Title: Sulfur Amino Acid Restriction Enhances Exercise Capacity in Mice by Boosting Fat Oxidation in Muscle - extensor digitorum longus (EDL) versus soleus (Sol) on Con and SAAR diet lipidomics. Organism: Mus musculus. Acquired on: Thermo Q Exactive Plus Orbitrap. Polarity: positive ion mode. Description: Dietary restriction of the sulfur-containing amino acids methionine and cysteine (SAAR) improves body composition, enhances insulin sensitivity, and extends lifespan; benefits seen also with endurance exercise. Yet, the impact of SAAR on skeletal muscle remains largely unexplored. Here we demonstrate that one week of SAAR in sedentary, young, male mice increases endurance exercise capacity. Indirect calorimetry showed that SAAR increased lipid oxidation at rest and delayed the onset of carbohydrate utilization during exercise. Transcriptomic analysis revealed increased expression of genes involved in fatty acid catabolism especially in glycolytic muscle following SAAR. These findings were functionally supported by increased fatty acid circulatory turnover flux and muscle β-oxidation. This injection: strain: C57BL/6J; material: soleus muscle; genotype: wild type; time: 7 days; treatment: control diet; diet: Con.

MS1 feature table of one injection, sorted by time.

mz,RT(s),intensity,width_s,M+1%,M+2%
731.916,811,3.2e5,11,59,-
368.351,811,2.8e5,8,-,-
521.528,812,1.7e6,13,43,9
416.387,812,5.7e5,10,32,-
649.400,812,5.1e5,10,49,-
664.490,812,3.7e5,11,38,-
824.541,812,2.8e5,8,41,-
716.558,812,2.7e5,14,48,-
790.557,814,1.0e6,14,46,-
489.440,814,4.9e5,11,34,-
790.604,814,4.6e5,11,49,-
733.190,814,3.8e5,14,45,-
435.393,814,3.1e5,10,-,-
731.924,815,3.9e5,11,49,-
445.366,817,1.2e6,15,-,-
840.549,817,6.9e5,10,48,-
412.317,817,5.4e5,13,-,-
816.551,817,5.1e5,11,-,-
700.571,817,4.7e5,10,-,-
739.572,817,3.3e5,13,48,-
723.600,818,2.5e6,14,50,12
707.605,818,1.8e6,13,-,-
699.639,818,1.1e6,8,41,-
770.510,818,8.4e5,11,52,-
739.508,818,6.1e5,11,-,-
750.505,818,6.0e5,8,57,-
720.496,818,5.6e5,8,71,-
411.361,818,3.1e5,11,44,-
258.278,818,2.9e5,13,-,-
654.258,819,1.7e6,7,26,-
649.302,819,1.1e6,7,35,-
704.627,819,6.7e5,17,-,-
790.573,819,6.6e5,10,58,-
746.675,819,5.8e5,13,53,18
642.316,819,4.1e5,10,-,-
279.158,819,3.5e5,17,-,-
692.333,819,2.5e5,7,-,-
788.722,821,1.4e6,15,60,-
822.599,821,1.3e6,8,46,13
759.670,821,8.7e5,13,51,-
413.265,821,7.9e5,8,23,-
802.739,821,7.4e5,13,57,-
801.725,821,6.4e5,13,-,-
647.502,821,5.6e5,8,43,-
553.389,821,4.4e5,10,42,-
423.361,821,4.3e5,13,37,-
699.602,821,4.2e5,15,-,-
747.599,821,4.0e5,10,61,-
762.599,821,3.6e5,8,38,-
446.370,821,3.5e5,14,-,-
490.388,821,3.4e5,10,-,-
516.425,821,3.3e5,7,-,-
360.323,821,3.2e5,8,-,-
437.434,821,3.0e5,10,-,-
427.392,821,2.7e5,11,35,-
663.452,821,2.7e5,15,43,-
968.738,821,2.7e5,7,61,-
430.375,821,2.7e5,11,-,-
413.376,821,2.6e5,11,-,-
659.598,821,2.6e5,14,-,-
478.388,821,2.5e5,11,-,-
385.345,822,8.3e5,6,29,-
691.313,822,7.2e5,8,-,-
423.418,822,5.9e5,8,31,-
742.572,822,5.8e5,8,-,-
674.286,822,4.4e5,4,-,-
844.583,822,4.2e5,7,-,-
864.588,822,3.3e5,6,-,-
766.573,822,2.9e5,7,-,-
694.458,823,2.1e6,7,39,-
713.654,823,7.6e5,6,57,-
690.505,825,1.1e6,8,40,-
844.525,825,6.7e5,18,-,-
690.540,825,4.1e5,7,-,-
963.903,826,1.7e6,22,60,25
817.556,826,6.2e5,15,112,-
776.557,826,2.7e5,14,74,-
805.845,828,2.4e6,4,-,-
807.313,828,1.3e6,11,49,31
879.657,828,4.6e5,15,59,-
808.765,828,3.4e5,12,-,-
764.555,829,6.0e5,12,65,-
806.317,829,3.5e5,12,-,-
807.295,830,1.8e6,10,50,23
692.557,830,4.3e5,14,47,-
804.378,830,2.9e5,8,-,-
805.834,832,2.1e6,10,75,23
830.554,832,8.6e5,12,-,-
776.523,832,6.2e5,14,75,-
757.899,832,5.3e5,11,53,-
759.229,832,4.3e5,14,77,-
838.537,833,1.1e6,12,60,-
759.241,833,5.1e5,11,65,-
781.869,833,4.5e5,10,-,-
794.060,833,3.0e5,14,-,-
790.537,836,1.2e6,11,61,-
384.325,836,4.8e5,24,32,-
845.527,836,4.4e5,15,-,-
840.617,836,4.0e5,8,-,-
778.572,836,3.5e5,11,-,-
538.554,836,3.0e5,10,-,-
814.570,837,1.2e6,12,60,-
864.620,837,7.4e5,8,62,79
817.589,837,3.6e5,7,-,-
906.598,837,3.3e5,10,84,-
430.375,837,2.8e5,12,-,-
766.573,839,9.7e5,8,53,-
447.346,839,4.2e5,15,40,-
707.605,839,3.9e5,8,-,-
816.588,839,3.9e5,14,-,-
437.434,839,3.8e5,24,19,-
792.553,840,1.7e6,10,53,-
836.595,840,1.5e6,10,-,-
369.350,840,9.4e5,11,22,-
693.685,840,6.2e5,15,51,-
890.636,840,4.9e5,8,44,-
833.356,840,4.9e5,7,-,-
383.329,840,3.7e5,12,22,42
445.366,840,3.4e5,15,-,-
768.551,840,3.2e5,12,60,-
934.731,840,2.7e5,6,-,-
831.817,841,4.4e5,8,-,-
744.551,841,4.1e5,11,63,-
717.560,841,3.6e5,12,-,-
833.343,841,3.5e5,11,49,-
696.648,841,2.8e5,10,-,-
842.633,841,2.6e5,6,-,-
807.848,843,4.5e5,12,-,-
730.681,843,2.5e5,18,-,-
758.712,843,2.5e5,22,64,-
677.431,844,9.1e5,10,48,-
765.193,844,3.9e5,11,51,-
809.321,844,3.9e5,12,50,-
763.849,844,3.5e5,10,-,-
881.638,844,3.1e5,11,-,-
623.502,846,1.6e6,11,45,10
718.574,846,1.5e6,12,55,14
882.598,846,1.1e6,12,63,-
694.458,846,1.1e6,8,45,-
512.430,846,9.9e5,10,36,-
446.362,846,3.6e5,8,-,-
866.638,846,3.5e5,8,46,-
950.726,846,2.8e5,18,-,-
722.511,847,1.2e6,10,50,-
397.366,847,9.3e5,8,26,15
642.316,847,7.6e5,8,19,-
753.586,847,3.9e5,12,69,-
759.671,847,3.0e5,18,-,-
659.343,847,2.9e5,8,-,-
750.599,847,2.8e5,8,-,-
458.101,848,5.9e5,8,21,-
482.362,850,2.6e5,10,44,-
735.205,851,6.7e5,10,46,-
744.596,851,4.2e5,7,-,-
746.510,851,3.7e5,15,49,-
733.941,851,3.5e5,11,43,-
792.619,851,3.3e5,7,52,50
864.551,851,2.7e5,10,-,-
536.164,853,2.4e6,10,37,21
870.599,853,5.0e5,8,33,-
772.727,853,2.5e5,25,-,-
649.518,854,1.1e6,11,51,-
733.925,854,3.7e5,8,39,-
791.251,854,3.3e5,11,51,-
795.570,854,2.6e5,10,-,-
649.486,854,2.6e5,6,-,-
794.584,855,4.3e5,6,-,-
632.449,855,3.8e5,8,-,-
907.652,855,2.8e5,8,44,-
622.540,855,2.7e5,7,51,-
789.843,855,2.7e5,10,-,-
649.494,855,2.6e5,14,-,-
812.554,857,1.9e6,11,53,-
631.446,857,5.6e5,11,-,-
665.581,857,2.6e5,10,35,-
788.520,858,4.3e5,10,-,-
706.574,858,2.9e5,8,52,-
788.555,858,2.8e5,11,45,-
429.372,859,1.9e6,22,29,-
757.622,859,1.3e6,11,48,11
674.510,859,6.1e5,11,55,-
759.911,864,1.1e6,6,47,-
586.437,864,7.3e5,11,45,-
771.573,864,7.0e5,10,92,-
819.639,864,2.9e5,12,-,-
733.621,865,1.6e6,12,-,-
761.254,865,1.1e6,12,46,11
846.598,866,1.6e6,14,56,-
692.521,866,1.4e6,10,40,13
798.539,866,8.6e5,11,37,14
728.603,868,8.9e5,11,57,-
759.923,868,6.9e5,14,47,-
794.559,868,6.1e5,8,-,-
818.635,868,6.0e5,14,-,-
561.559,868,3.9e5,12,48,-
536.466,869,2.1e6,10,30,6
814.570,869,1.2e6,18,42,-
783.635,869,1.1e6,10,40,-
800.518,869,4.7e5,11,43,-
774.707,869,4.4e5,37,68,-
